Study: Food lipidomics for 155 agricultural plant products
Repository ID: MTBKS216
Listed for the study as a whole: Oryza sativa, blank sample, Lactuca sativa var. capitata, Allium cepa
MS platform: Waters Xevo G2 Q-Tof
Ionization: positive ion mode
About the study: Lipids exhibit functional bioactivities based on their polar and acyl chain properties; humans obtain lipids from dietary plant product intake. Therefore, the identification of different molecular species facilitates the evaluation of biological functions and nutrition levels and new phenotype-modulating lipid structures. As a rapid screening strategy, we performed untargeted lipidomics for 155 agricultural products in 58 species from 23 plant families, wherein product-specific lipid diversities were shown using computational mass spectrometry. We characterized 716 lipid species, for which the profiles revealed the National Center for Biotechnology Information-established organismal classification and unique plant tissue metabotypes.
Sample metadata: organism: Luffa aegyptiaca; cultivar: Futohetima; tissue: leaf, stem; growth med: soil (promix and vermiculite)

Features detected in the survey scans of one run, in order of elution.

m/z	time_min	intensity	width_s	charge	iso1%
781.486	1.91	9.2e2	5	-	-
768.484	1.91	7.0e2	5	1	54
984.592	1.91	4.9e2	2	-	-
772.477	1.91	4.2e2	4	-	-
330.303	1.91	4.0e2	4	-	-
614.229	1.91	3.5e2	6	-	-
843.492	1.92	5.5e2	3	-	-
1026.811	1.92	4.3e2	5	-	-
756.502	1.92	4.0e2	4	-	-
543.366	1.93	9.8e2	4	-	-
615.398	1.93	8.4e2	5	-	-
534.356	1.93	7.5e2	4	-	-
754.455	1.93	6.5e2	5	-	-
775.509	1.93	5.8e2	2	-	-
754.491	1.93	4.7e2	5	-	-
620.429	1.93	4.1e2	5	-	-
774.482	1.94	1.5e3	3	-	-
616.406	1.94	8.2e2	7	-	-
523.348	1.94	4.0e2	3	-	-
743.449	1.94	7.9e2	2	-	-
1003.615	1.94	6.0e2	3	1	44
1022.561	1.94	5.1e2	3	-	-
855.522	1.94	5.1e2	3	-	-
393.285	1.94	4.2e2	3	-	-
1001.585	1.94	3.9e2	4	-	-
1008.566	1.94	3.9e2	2	-	-
828.507	1.94	3.3e2	4	-	-
707.423	1.94	3.3e2	4	-	-
546.390	1.94	3.3e2	2	-	-
129.104	1.94	3.0e2	5	-	-
854.526	1.95	5.4e2	5	-	-
765.428	1.95	5.2e2	3	-	-
128.109	1.95	4.4e2	2	-	-
770.467	1.95	3.1e2	2	-	-
170.131	1.95	8.9e2	4	-	-
779.460	1.95	7.4e2	5	-	-
190.960	1.95	6.8e2	8	-	-
617.429	1.95	6.4e2	14	-	-
600.409	1.95	6.0e2	3	-	-
676.458	1.95	5.7e2	2	-	-
355.275	1.95	3.4e2	1	-	-
335.254	1.96	1.2e3	2	-	-
775.498	1.96	8.1e2	2	-	-
1007.542	1.96	5.4e2	3	-	-
743.462	1.96	4.6e2	6	-	-
795.423	1.96	4.1e2	2	-	-
1019.596	1.96	1.4e3	5	-	-
1024.544	1.96	5.9e2	3	-	-
743.486	1.96	4.3e2	2	-	-
155.116	1.96	4.5e2	5	-	-
1003.590	1.96	4.4e2	3	-	-
428.332	1.96	3.2e2	2	-	-
543.372	1.97	4.8e2	2	-	-
309.226	1.97	3.7e2	5	-	-
786.489	1.97	5.2e2	3	1	74
790.488	1.97	3.9e2	5	-	-
842.502	1.97	3.4e2	3	-	-
301.218	1.98	5.3e2	2	-	-
336.261	1.98	3.1e2	5	-	-
1037.587	1.99	1.4e3	4	2	65
241.219	1.99	3.2e2	6	-	-
147.931	2.00	1.4e3	6	-	-
243.211	2.00	1.1e3	5	-	-
1036.317	2.00	6.1e2	4	2	94
761.478	2.00	4.3e2	5	-	-
619.398	2.00	3.9e2	4	-	-
1082.874	2.02	1.4e3	5	3	213
1036.565	2.02	1.0e3	5	2	137
1088.540	2.02	6.2e2	3	3	132
181.123	2.02	4.6e2	7	-	-
1023.059	2.03	1.1e3	5	-	-
534.356	2.03	8.0e2	5	-	-
171.152	2.03	7.8e2	15	-	-
114.094	2.03	6.0e2	4	-	-
840.538	2.03	5.0e2	5	-	-
522.353	2.04	9.8e2	2	1	22
584.416	2.04	6.1e2	5	-	-
1022.322	2.04	4.5e2	6	-	-
1022.819	2.05	1.2e3	5	2	101
199.171	2.05	6.0e2	9	-	-
111.095	2.05	4.4e2	3	-	-
617.402	2.05	3.4e2	5	-	-
617.415	2.06	1.1e3	7	-	-
1022.574	2.06	9.1e2	6	-	-
171.147	2.06	7.3e2	7	-	-
309.228	2.06	3.4e2	5	-	-
1032.832	2.06	9.7e2	3	-	-
856.521	2.06	4.6e2	5	-	-
169.138	2.06	3.2e2	7	-	-
583.412	2.07	1.2e3	7	-	-
691.403	2.07	1.0e3	6	-	-
633.414	2.07	5.6e2	7	-	-
747.431	2.07	4.2e2	10	-	-
691.370	2.08	3.5e2	3	-	-
790.515	2.09	5.4e2	10	-	-
894.491	2.09	4.6e2	3	-	-
700.440	2.09	3.2e2	5	-	-
674.433	2.09	3.1e2	2	-	-
671.265	2.10	1.5e3	2	-	-
799.498	2.10	6.5e2	5	1	62
